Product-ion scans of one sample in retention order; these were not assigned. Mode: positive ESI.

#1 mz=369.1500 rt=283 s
{"ms2": [[83.049, 621], [109.065, 536], [133.101, 477], [189.091, 470], [203.106, 442], [241.123, 631], [245.116, 442], [259.133, 521], [287.128, 900], [305.139, 999], [333.133, 918], [351.146, 728], [352.142, 461], [369.152, 771]]}

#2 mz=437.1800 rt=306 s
{"ms2": [[83.049, 299], [93.070, 274], [135.081, 268], [215.107, 276], [225.128, 278], [281.118, 313], [313.143, 313], [327.159, 286], [355.155, 339], [373.166, 282], [391.178, 302], [401.159, 464], [419.173, 698], [437.186, 999]]}

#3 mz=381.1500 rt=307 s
{"ms2": [[145.101, 361], [157.101, 347], [229.122, 391], [257.117, 441], [271.133, 517], [289.144, 338], [299.127, 486], [317.139, 666], [335.150, 419], [345.134, 467], [345.171, 352], [363.141, 704], [363.186, 376], [381.153, 999]]}

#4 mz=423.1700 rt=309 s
{"ms2": [[147.080, 546], [185.096, 537], [201.092, 547], [253.122, 549], [267.138, 589], [299.130, 579], [313.144, 789], [317.140, 589], [331.156, 521], [341.139, 775], [359.150, 856], [387.140, 747], [405.151, 999], [405.197, 536]]}

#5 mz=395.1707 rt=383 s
{"ms2": [[229.123, 522], [243.139, 489], [253.123, 434], [271.133, 667], [299.128, 449], [299.164, 458], [317.139, 521], [331.154, 561], [349.165, 483], [359.149, 414], [363.142, 497], [377.155, 654], [377.202, 443], [395.167, 999]]}

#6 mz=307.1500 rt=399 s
{"ms2": [[105.070, 584], [119.086, 664], [135.081, 511], [143.086, 481], [145.101, 510], [157.101, 674], [183.117, 748], [197.133, 583], [215.143, 507], [225.128, 827], [243.138, 955], [271.133, 729], [289.144, 617], [307.153, 999]]}

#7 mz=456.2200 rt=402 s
{"ms2": [[315.160, 535], [325.144, 445], [329.175, 424], [343.154, 708], [357.169, 452], [361.165, 629], [371.149, 461], [375.184, 598], [389.159, 806], [403.173, 716], [407.174, 544], [421.189, 999], [439.200, 470], [456.222, 460]]}

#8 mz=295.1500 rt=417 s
{"ms2": [[95.086, 526], [121.101, 468], [133.101, 623], [171.117, 516], [175.112, 563], [189.128, 597], [203.107, 498], [217.123, 999], [231.138, 639], [235.133, 676], [249.148, 539], [259.133, 537], [277.144, 933], [295.153, 999]]}

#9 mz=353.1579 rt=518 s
{"ms2": [[81.070, 162], [95.086, 165], [105.070, 163], [107.086, 163], [119.086, 234], [133.101, 168], [145.101, 161], [157.102, 192], [243.138, 183], [257.155, 158], [261.149, 158], [275.164, 179], [303.159, 189], [353.158, 999]]}

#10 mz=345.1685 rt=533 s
{"ms2": [[119.086, 43], [121.101, 40], [131.086, 39], [133.101, 53], [143.086, 41], [145.101, 44], [157.101, 50], [178.019, 39], [185.133, 39], [187.025, 49], [285.149, 44], [327.159, 52], [327.191, 50], [345.168, 999]]}

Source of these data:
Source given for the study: Coral reef
Material: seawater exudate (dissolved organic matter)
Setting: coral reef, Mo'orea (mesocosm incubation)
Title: IIN - Coral Reef Metabolites Moorea
Tags: GNPS, iin, coral reef, Moorea
